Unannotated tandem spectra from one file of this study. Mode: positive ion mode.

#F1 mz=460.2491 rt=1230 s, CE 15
    460.2493 <999>
    285.0760 <302>
    419.0915 <74>
    284.1280 <69>
    249.1489 <67>
    249.1852 <64>
    178.2288 <64>
    285.1109 <64>
    401.0744 <62>
    442.2363 <54>
    175.1120 <52>
    266.1180 <43>
    437.1029 <43>
    117.1476 <40>
    284.0923 <38>
    161.8256 <37>
    402.4335 <37>
    442.2684 <36>

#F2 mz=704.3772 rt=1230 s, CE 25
    579.2925 <999>
    580.3002 <201>
    414.2138 <186>
    704.3767 <149>
    412.1980 <141>
    455.2163 <90>
    536.2880 <70>
    287.1140 <59>
    289.1297 <49>
    591.3183 <48>
    343.1657 <36>
    454.2089 <33>
    74.0713 <28>
    185.0960 <23>
    297.1370 <21>
    474.1730 <20>

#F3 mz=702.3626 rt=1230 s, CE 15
    702.3617 <999>
    577.2773 <582>
    184.0735 <172>
    412.1981 <131>
    578.2897 <72>
    302.1501 <66>
    274.1443 <59>
    247.1560 <56>
    561.3276 <56>
    204.0871 <55>
    232.8822 <51>
    464.2449 <50>
    432.9717 <49>
    144.9108 <49>
    315.8596 <49>
    162.1063 <48>
    254.2487 <48>
    201.9922 <47>

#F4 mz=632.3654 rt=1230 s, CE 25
    456.3327 <999>
    632.3656 <91>
    402.1027 <57>
    361.2382 <32>
    253.0838 <22>
    178.2269 <20>

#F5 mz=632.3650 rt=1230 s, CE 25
    456.3326 <999>
    632.3622 <110>
    402.1015 <79>
    178.2255 <62>
    105.0916 <42>
    532.5582 <42>
    492.8995 <42>
    482.1537 <42>
    139.8563 <41>
    541.1545 <41>
    254.0510 <40>
    342.9348 <39>
    188.8621 <39>
    536.9356 <38>
    195.1865 <38>
    172.8908 <38>
    62.0889 <38>
    114.9201 <38>

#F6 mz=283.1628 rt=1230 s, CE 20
    61.0400 <999>
    223.0948 <36>
    60.0447 <25>

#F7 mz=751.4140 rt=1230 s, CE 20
    180.1022 <999>
    447.2355 <785>
    305.1864 <421>
    293.1863 <180>
    181.0974 <86>
    306.1817 <45>
    89.0599 <21>

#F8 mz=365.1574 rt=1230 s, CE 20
    365.1581 <999>
    189.0867 <156>
    199.0216 <20>
    221.0035 <19>
    347.1862 <10>
    194.9879 <9>
    319.0274 <8>
    301.0161 <8>
    286.1440 <7>
    257.0269 <7>
    319.1894 <7>
    324.0339 <6>
    331.3001 <6>
    107.9668 <6>
    324.9162 <6>
    55.9295 <6>
    98.8687 <5>
    59.9532 <5>

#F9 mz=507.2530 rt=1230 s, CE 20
    507.2566 <999>
    331.1517 <438>
    331.2251 <364>
    195.1380 <85>
    213.1488 <49>
    331.1877 <48>
    331.1184 <42>
    349.1324 <39>
    199.0213 <36>
    277.2167 <29>
    295.2266 <28>
    313.2159 <11>
    141.0185 <10>
    183.1364 <9>

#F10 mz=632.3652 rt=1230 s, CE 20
    456.3326 <999>
    632.3655 <396>
    402.1008 <87>
    178.2242 <53>
    470.2649 <43>
    524.8854 <37>
    257.0882 <35>
    585.9714 <33>
    410.2367 <32>
    630.7512 <31>
    442.0760 <31>
    106.8795 <30>

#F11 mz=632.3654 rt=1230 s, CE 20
    456.3329 <999>
    632.3654 <473>
    178.2260 <67>
    465.1060 <36>
    174.8242 <36>
    177.9607 <34>
    349.1878 <34>
    513.2791 <34>
    433.0401 <34>
    537.9413 <33>
    343.6825 <32>
    130.1086 <32>
    310.7832 <32>
    56.9972 <32>
    250.7807 <31>
    302.9169 <31>
    261.1177 <30>
    425.9282 <30>

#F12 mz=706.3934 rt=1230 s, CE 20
    593.3336 <999>
    706.3943 <568>
    414.2145 <552>
    178.2250 <91>
    133.0860 <79>
    581.3030 <75>
    289.1292 <60>
    530.0220 <47>
    383.1235 <44>
    416.2278 <43>
    118.0126 <42>
    551.8543 <40>
    330.8103 <40>
    648.0024 <40>
    561.6175 <40>
    285.9580 <39>
    595.3997 <38>
    678.1277 <37>

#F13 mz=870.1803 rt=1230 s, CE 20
    518.1149 <999>
    474.1292 <491>
    517.1163 <171>
    473.1263 <148>
    464.0522 <98>
    306.0392 <55>
    133.0859 <49>
    89.0596 <49>
    261.0414 <46>
    262.0431 <37>
    348.0425 <34>
    446.2816 <34>
    446.0440 <34>
    367.1479 <32>
    625.2822 <31>
    231.1021 <31>
    307.0440 <29>
    173.2256 <29>

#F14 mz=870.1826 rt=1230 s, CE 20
    518.1157 <999>
    474.1294 <394>
    473.1267 <186>
    517.1181 <113>
    464.0527 <93>
    231.1019 <37>
    306.0418 <37>
    89.0598 <37>
    518.1612 <36>
    280.0552 <29>
    261.0425 <27>
    702.1160 <27>
    760.3734 <26>
    413.0354 <26>
    288.0293 <26>
    149.0372 <26>
    529.4307 <25>
    449.3782 <25>

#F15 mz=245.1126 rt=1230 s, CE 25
    245.1128 <999>
    159.1155 <47>
    163.0740 <26>
    107.0851 <10>
    95.0852 <10>

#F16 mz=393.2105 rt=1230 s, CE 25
    393.2104 <999>
    217.1257 <26>
    259.0828 <23>
    217.0476 <22>
    217.0843 <18>
    177.0555 <9>
    282.0336 <9>
    352.0854 <8>
    231.1019 <8>
    290.1617 <7>
    286.0920 <7>
    166.8888 <7>
    135.1167 <7>
    362.7888 <7>
    203.0575 <7>
    285.0562 <7>
    102.9615 <7>
    129.9809 <7>

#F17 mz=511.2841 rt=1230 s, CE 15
    511.2845 <999>
    335.2201 <45>
    335.1845 <20>
    335.2579 <15>
    331.1906 <14>
    299.2374 <12>
    317.2483 <10>
    317.2105 <7>

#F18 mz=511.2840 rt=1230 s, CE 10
    511.2844 <999>
    335.2211 <8>
    335.2582 <7>

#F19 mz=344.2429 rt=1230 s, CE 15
    344.2429 <999>
    285.1696 <20>
    327.2018 <19>
    123.1168 <18>
    141.1274 <17>
    60.0810 <8>
    133.0862 <6>
    85.0286 <6>

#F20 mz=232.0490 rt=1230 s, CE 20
    186.0997 <999>
    174.1280 <379>
    185.0962 <68>
    190.9865 <67>
    209.0479 <62>
    214.1669 <51>
    178.2264 <51>
    116.9858 <33>
    208.9550 <32>
    172.9759 <32>
    88.0758 <31>
    106.0864 <25>
    163.0277 <24>
    187.8756 <20>

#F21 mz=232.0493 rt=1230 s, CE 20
    186.0997 <999>
    174.1279 <322>
    185.0963 <98>
    209.0480 <40>
    190.9872 <33>
    214.1677 <31>
    106.0864 <25>
    133.1011 <24>
    208.9554 <23>
    116.9862 <23>

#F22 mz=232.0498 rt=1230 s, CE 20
    186.0998 <999>
    174.1281 <533>
    185.0965 <118>
    214.1679 <110>
    209.0484 <108>
    190.9866 <92>
    191.0139 <62>
    176.0707 <48>
    106.0866 <47>
    193.1242 <46>
    208.9561 <46>
    200.2508 <46>
    53.9315 <35>
    130.1086 <26>
    98.0133 <26>

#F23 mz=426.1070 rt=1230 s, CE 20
    185.0963 <999>
    385.0596 <854>
    351.2321 <525>
    333.2215 <379>
    209.1326 <262>
    389.1233 <200>
    329.0694 <191>
    408.2535 <171>
    186.0998 <98>
    386.0633 <89>
    403.0701 <80>
    231.1017 <78>
    341.0697 <71>
    315.2117 <54>
    311.0596 <46>
    359.0801 <44>
    305.0699 <43>
    273.1122 <42>

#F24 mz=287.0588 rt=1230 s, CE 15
    287.0589 <999>
    287.2012 <27>
    287.1635 <17>
    287.2379 <13>

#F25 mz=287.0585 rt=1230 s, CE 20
    287.0587 <999>
    287.2010 <21>
    287.1624 <8>
    287.2373 <7>

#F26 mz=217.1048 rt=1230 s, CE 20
    217.1049 <999>

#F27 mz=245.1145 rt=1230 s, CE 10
    245.1147 <999>
    159.1166 <12>
    204.9667 <10>
    224.0957 <8>

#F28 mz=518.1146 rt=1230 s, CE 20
    518.1140 <999>
    474.1252 <951>
    262.0402 <436>
    289.0273 <196>
    290.0351 <146>
    307.0382 <133>
    185.0964 <88>
    308.0460 <87>
    430.1346 <83>
    260.0244 <50>
    428.1187 <43>
    276.0193 <42>
    306.0388 <39>
    280.0508 <33>
    278.0349 <26>

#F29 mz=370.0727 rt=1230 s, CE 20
    285.0563 <999>
    262.0402 <201>
    347.0799 <89>
    305.0701 <59>
    323.0807 <54>
    257.0249 <41>
    275.0356 <34>
    329.0700 <33>
    326.0829 <31>
    303.0669 <31>
    273.0198 <24>

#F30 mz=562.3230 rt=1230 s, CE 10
    562.3226 <999>
    386.2904 <31>
    351.1805 <26>

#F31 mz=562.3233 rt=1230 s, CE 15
    562.3228 <999>
    386.2906 <219>
    351.1810 <36>
    386.2324 <10>
    161.1327 <10>
    309.2066 <7>
    368.2798 <6>

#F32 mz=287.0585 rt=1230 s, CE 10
    287.0586 <999>
    287.2008 <55>
    287.1639 <29>
    287.2376 <21>

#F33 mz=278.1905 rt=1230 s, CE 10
    278.1904 <999>
    85.0286 <6>

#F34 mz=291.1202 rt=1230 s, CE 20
    291.1204 <999>
    202.0582 <16>
    247.1306 <14>
    273.1854 <10>
    229.1200 <8>
    169.1055 <6>
    168.1021 <5>

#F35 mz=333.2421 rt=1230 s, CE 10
    333.2404 <999>
    314.2196 <346>
    296.2090 <178>
    302.2196 <83>
    312.1301 <68>
    315.2234 <66>
    315.1955 <55>
    206.1619 <41>
    254.1983 <41>
    315.1598 <37>
    284.2090 <35>
    272.2091 <34>
    297.2112 <30>
    278.1984 <30>
    303.1258 <26>
    300.1224 <24>
    286.2249 <24>
    205.1586 <24>

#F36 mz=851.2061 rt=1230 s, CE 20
    385.0597 <999>
    445.0807 <590>
    463.0911 <310>
    427.0702 <204>
    501.0706 <143>
    403.0703 <116>
    387.0753 <80>
    341.0697 <59>
    519.0813 <50>
    383.0805 <40>
    185.0963 <30>
    371.0802 <28>
    343.0487 <27>
    397.0592 <26>
    486.1079 <23>
    436.0756 <20>

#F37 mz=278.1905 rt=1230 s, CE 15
    278.1905 <999>
    85.0286 <7>

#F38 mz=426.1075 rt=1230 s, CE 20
    185.0964 <999>
    385.0600 <742>
    389.1235 <211>
    329.0695 <140>
    186.0997 <102>
    403.0706 <81>
    386.0631 <80>
    231.1018 <64>
    341.0698 <52>
    371.1133 <45>
    390.1268 <37>
    273.1126 <34>
    311.0592 <32>
    359.0807 <32>
    323.0804 <31>
    305.0699 <31>
    297.1128 <27>
    387.0758 <26>

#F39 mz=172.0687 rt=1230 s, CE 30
    140.0477 <999>
    159.1156 <460>
    56.9652 <344>
    128.0298 <191>
    149.0530 <141>
    131.0425 <98>
    119.0246 <87>
    148.9759 <65>
    160.1188 <55>
    130.9656 <33>
    150.0131 <22>
    117.0692 <21>

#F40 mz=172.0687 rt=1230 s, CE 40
    159.1155 <999>
    56.9652 <792>
    140.0477 <718>
    128.0298 <360>
    119.0246 <209>
    160.1188 <116>
    149.0530 <89>
    131.0426 <87>
    148.9759 <69>
    117.0692 <47>
    130.9655 <40>
    89.9397 <32>
    122.0185 <32>
    107.9500 <31>
    72.0446 <30>
    89.0707 <28>
    135.0375 <26>
    125.9602 <25>

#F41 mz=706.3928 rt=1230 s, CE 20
    706.3924 <999>
    414.2139 <920>
    593.3335 <548>
    289.1298 <111>
    581.3049 <64>
    370.2241 <50>
    74.0713 <25>
    508.2443 <21>
    372.2034 <21>
    89.0599 <20>

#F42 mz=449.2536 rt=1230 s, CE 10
    449.2534 <999>
    255.2105 <534>
    408.1186 <163>
    273.2212 <135>
    238.1517 <110>
    185.0960 <76>
    273.1461 <67>
    419.1150 <55>
    255.1418 <52>
    389.0521 <52>
    256.1623 <48>
    389.1235 <45>
    426.1294 <43>
    431.2446 <40>
    237.1484 <38>
    291.2315 <35>
    426.0301 <34>
    273.1110 <32>

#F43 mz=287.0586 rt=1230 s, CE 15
    287.0586 <999>
    287.2009 <30>
    287.1647 <16>
    287.2374 <13>

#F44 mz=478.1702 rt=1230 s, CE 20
    302.1387 <999>
    175.0390 <557>
    478.1696 <109>

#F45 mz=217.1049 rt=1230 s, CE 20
    217.1051 <999>
    217.1583 <10>

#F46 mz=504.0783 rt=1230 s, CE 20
    347.0426 <999>
    463.0537 <922>
    261.0421 <870>
    419.0638 <706>
    359.0426 <471>
    307.0477 <360>
    401.0532 <301>
    375.0377 <261>
    339.0527 <244>
    387.0374 <221>
    481.0642 <200>
    250.9698 <189>
    405.0480 <164>
    333.0271 <146>
    385.0598 <145>
    328.1546 <131>
    417.0481 <123>
    357.0643 <121>

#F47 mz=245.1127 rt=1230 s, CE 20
    245.1129 <999>
    159.1155 <22>
    180.9740 <15>
    205.1209 <15>

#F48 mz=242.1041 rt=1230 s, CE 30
    119.0848 <999>
    163.0741 <432>
    159.1156 <376>
    205.1207 <331>
    140.0478 <230>
    235.0986 <208>
    56.9651 <202>
    233.0829 <172>
    203.0707 <164>
    206.1241 <154>
    55.0547 <139>
    149.0531 <121>
    164.0773 <102>
    117.0692 <72>
    160.1189 <71>
    212.0761 <68>
    239.0570 <66>
    231.0676 <56>

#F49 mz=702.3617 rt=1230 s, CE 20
    577.2773 <999>
    702.3616 <364>
    412.1988 <226>
    578.2855 <91>
    302.1499 <85>
    184.0734 <82>
    454.2082 <66>
    204.0865 <46>
    452.1915 <34>
    178.2280 <28>
    287.1130 <24>

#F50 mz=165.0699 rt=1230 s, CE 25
    165.0699 <999>
    164.0628 <33>

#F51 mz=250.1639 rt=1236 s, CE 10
    234.1401 <999>
    233.1172 <205>
    233.1541 <77>
    209.9921 <76>
    215.1061 <63>
    205.0157 <53>
    205.1221 <49>
    178.2271 <46>
    233.1894 <45>
    154.1304 <45>
    85.0282 <44>
    228.0151 <36>
    191.1064 <36>
    209.1170 <33>
    187.1113 <29>
    172.1412 <28>
    205.1584 <28>
    109.1010 <25>

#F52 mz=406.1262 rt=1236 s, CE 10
    383.0799 <999>
    406.1254 <911>
    365.0695 <326>
    401.0904 <151>
    185.0961 <151>
    230.0938 <68>
    159.0285 <23>

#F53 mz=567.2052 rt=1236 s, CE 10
    567.2050 <999>
    391.1729 <75>
    507.1541 <10>

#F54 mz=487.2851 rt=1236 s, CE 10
    487.2849 <999>
    311.2220 <58>
    311.1167 <46>
    178.2262 <33>
    447.1168 <31>
    311.0797 <28>
    293.2114 <25>
    335.1618 <23>
    275.2010 <19>
    395.0276 <18>
    159.9346 <18>
    477.7090 <17>
    55.9682 <17>
    420.0844 <16>
    136.9305 <16>
    255.9776 <16>
    311.1421 <15>
    446.0794 <14>

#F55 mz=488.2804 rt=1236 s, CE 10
    488.2794 <999>
    277.1805 <66>
    312.2533 <61>
    277.2165 <43>
    277.1427 <21>
    402.0064 <19>
    167.1067 <18>
    151.0247 <17>
    295.2257 <17>
    123.0144 <16>
    375.7419 <15>
    284.0562 <15>
    303.6930 <15>
    473.5435 <15>
    429.9341 <13>
    330.0321 <13>
    266.0895 <13>
    252.3043 <11>

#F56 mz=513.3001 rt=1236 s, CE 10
    513.2999 <999>
    415.3037 <157>
    337.1642 <70>
    467.1595 <66>
    178.2285 <36>
    319.2272 <35>
    337.2358 <31>
    301.2170 <26>
    154.1032 <22>
    448.9847 <22>
    184.8671 <22>
    397.0362 <21>
    97.0065 <19>
    301.2828 <14>

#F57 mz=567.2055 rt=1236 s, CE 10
    567.2057 <999>
    391.1744 <43>
    507.1544 <23>
    539.2187 <23>
    521.2066 <17>
    237.0314 <15>
    275.0724 <15>
    560.5483 <14>
    141.0626 <14>
    453.1990 <14>
    53.0127 <14>
    204.2383 <13>
    418.7220 <13>
    320.7567 <13>
    95.8838 <13>
    112.9607 <13>
    163.9575 <12>
    102.1262 <8>

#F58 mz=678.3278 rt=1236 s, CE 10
    678.3267 <999>
    248.1676 <60>
    556.9251 <23>
    596.4471 <22>
    256.0753 <21>
    78.0596 <20>
    203.0954 <20>
    421.2226 <20>
    217.7935 <20>
    383.1996 <19>
    259.7858 <18>
    89.9139 <18>
    383.4333 <18>

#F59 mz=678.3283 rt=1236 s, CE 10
    678.3273 <999>
    248.1678 <74>
    154.8836 <35>
    342.3172 <34>
    395.1148 <34>
    289.9760 <33>
    587.9301 <32>
    472.0924 <32>
    131.1142 <31>
    632.6910 <31>
    87.8800 <28>
    246.1964 <27>
    218.8692 <25>
    118.8883 <18>
    72.9591 <18>
    105.8869 <17>

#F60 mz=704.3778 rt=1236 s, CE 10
    704.3773 <999>
    591.3184 <487>
    389.1235 <73>
    463.6645 <38>
    185.0964 <36>
    676.6342 <34>
    243.2360 <33>
    487.4557 <32>
    450.7220 <31>
    173.0033 <30>
    547.2656 <29>
    315.7751 <27>
    156.0967 <21>
    106.8798 <18>
    278.9678 <16>

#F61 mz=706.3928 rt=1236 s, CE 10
    706.3921 <999>
    593.3332 <726>
    248.1680 <100>
    593.2759 <32>
    380.8052 <28>
    560.5818 <27>
    107.1397 <26>
    476.1432 <26>
    696.6539 <25>
    599.2516 <25>
    98.9485 <24>
    582.0710 <24>
    66.0292 <23>
    100.0290 <22>
    150.9127 <21>

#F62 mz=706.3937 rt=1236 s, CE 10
    593.3343 <999>
    248.1680 <378>
    706.3923 <340>
    440.2947 <47>
    357.2443 <43>
    331.1490 <41>
    225.8111 <38>
    628.7618 <38>
    514.7009 <37>
    577.9506 <37>
    410.3671 <35>
    85.9786 <35>
    592.6229 <34>
    379.3427 <33>
    506.4026 <33>
    100.0107 <22>
    282.9389 <22>
    283.9897 <22>

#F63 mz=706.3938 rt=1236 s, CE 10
    593.3337 <999>
    248.1680 <450>
    706.3936 <291>
    368.1494 <78>
    692.4638 <66>
    443.8135 <64>
    122.1179 <62>
    531.4998 <60>
    72.0195 <59>
    107.1465 <58>
    121.8660 <56>
    502.5876 <53>
    517.3134 <52>
    322.7695 <35>

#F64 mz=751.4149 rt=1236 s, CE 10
    447.2358 <999>
    751.4147 <339>
    305.1863 <325>
    597.3643 <161>
    180.1021 <150>
    306.1821 <146>
    446.2409 <38>
    684.4762 <26>
    181.0976 <25>
    587.7482 <25>
    632.6700 <24>
    505.2400 <24>
    360.0143 <24>
    609.4532 <24>
    320.1713 <24>
    246.8874 <23>
    407.7257 <23>
    659.8986 <23>

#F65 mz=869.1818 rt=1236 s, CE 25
    473.1267 <999>
    517.1169 <756>
    261.0425 <572>
    306.0404 <462>
    288.0296 <216>
    305.0324 <197>
    307.0481 <171>
    185.0965 <170>
    275.0219 <166>
    316.0359 <140>
    463.0546 <84>
    429.1361 <42>
    293.0325 <42>
    260.0347 <41>
    518.1158 <38>
    317.0448 <34>
    259.0267 <33>
    287.0221 <32>

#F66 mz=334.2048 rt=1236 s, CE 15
    334.2053 <999>
    275.1258 <280>
    311.1534 <210>
    293.0688 <208>
    292.9966 <152>
    84.0807 <126>
    235.0486 <107>
    316.1956 <103>
    311.0794 <97>
    311.1169 <87>
    293.1056 <82>
    329.1630 <81>
    324.6564 <79>
    293.1420 <78>
    131.0889 <67>
    298.1880 <62>
    316.2341 <57>
    293.0846 <51>

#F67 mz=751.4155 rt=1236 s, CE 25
    180.1023 <999>
    447.2362 <330>
    293.1866 <178>
    305.1870 <115>
    304.1758 <62>
    181.0978 <52>
    231.1420 <48>
    743.7965 <34>
    521.5620 <33>
    601.3276 <32>
    729.2641 <32>
    587.1030 <32>
    195.8000 <31>
    180.8536 <31>
    534.4521 <31>
    545.8011 <30>
    269.8181 <30>
    321.7606 <27>

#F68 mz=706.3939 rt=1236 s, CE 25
    593.3346 <999>
    414.2146 <927>
    706.3943 <397>
    289.1300 <279>
    468.2484 <168>
    344.1738 <157>
    469.2572 <135>
    370.2244 <117>
    372.2043 <87>
    74.0715 <81>
    343.1664 <73>
    508.2455 <55>
    581.3085 <52>
    383.1614 <50>
    593.3912 <47>
    185.0962 <41>
    640.3051 <40>
    231.1419 <40>

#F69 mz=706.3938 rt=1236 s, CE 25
    593.3339 <999>
    231.1416 <531>
    414.2144 <218>
    468.2497 <203>
    248.1682 <180>
    469.2586 <159>
    344.1740 <141>
    178.2278 <124>
    289.1299 <88>
    385.4099 <65>
    512.9177 <56>
    315.0359 <55>
    253.3002 <53>
    180.1018 <51>
    427.3475 <50>
    592.0743 <49>
    442.1793 <45>
    215.0451 <31>

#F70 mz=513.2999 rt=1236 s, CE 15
    513.3005 <999>
    415.3037 <169>
    337.1649 <76>
    337.2367 <75>
    337.1988 <30>
    467.1600 <27>
    333.2070 <25>
    337.1400 <24>
    351.1476 <24>
    193.8681 <19>
    301.2166 <19>
    319.2268 <19>
    407.1394 <18>
    258.9763 <17>
    85.9651 <17>
    472.9908 <16>
    249.1586 <15>
    201.1372 <15>

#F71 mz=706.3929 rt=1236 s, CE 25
    414.2135 <999>
    593.3336 <680>
    706.3918 <456>
    289.1299 <266>
    231.1415 <149>
    468.2486 <137>
    370.2238 <126>
    508.2442 <111>
    469.2561 <107>
    344.1730 <94>
    372.2024 <77>
    74.0713 <63>
    185.0955 <52>
    581.3071 <51>
    383.1610 <46>
    464.2544 <41>
    343.1642 <41>
    341.0158 <38>

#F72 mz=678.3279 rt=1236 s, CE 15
    678.3281 <999>
    502.2956 <119>
    248.1683 <64>
    444.2035 <62>
    155.9660 <56>
    87.9877 <52>
    409.7082 <50>
    133.0856 <50>
    397.1832 <48>
    351.2762 <48>
    179.0167 <45>
    178.2137 <35>
    309.1895 <33>
    71.0172 <32>
    62.9673 <30>

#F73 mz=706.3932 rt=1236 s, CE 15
    593.3334 <999>
    706.3918 <590>
    248.1679 <412>
    231.1415 <78>
    414.2132 <61>
    558.4639 <44>
    212.2643 <44>
    615.5334 <44>
    496.4724 <42>
    704.8287 <42>
    441.6695 <41>
    210.9036 <40>
    578.9008 <37>
    116.0505 <28>
    78.0505 <24>

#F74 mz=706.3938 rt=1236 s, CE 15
    593.3337 <999>
    706.3929 <456>
    248.1683 <333>
    178.2267 <120>
    231.1413 <87>
    415.1251 <42>
    414.2139 <42>
    486.4066 <40>
    240.1832 <38>
    226.9323 <36>
    568.7196 <35>
    542.6191 <35>
    520.8115 <35>
    530.1368 <34>
    293.1303 <34>
    546.7896 <34>
    138.8822 <34>
    614.7615 <33>

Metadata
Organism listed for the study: Homo sapiens
Project: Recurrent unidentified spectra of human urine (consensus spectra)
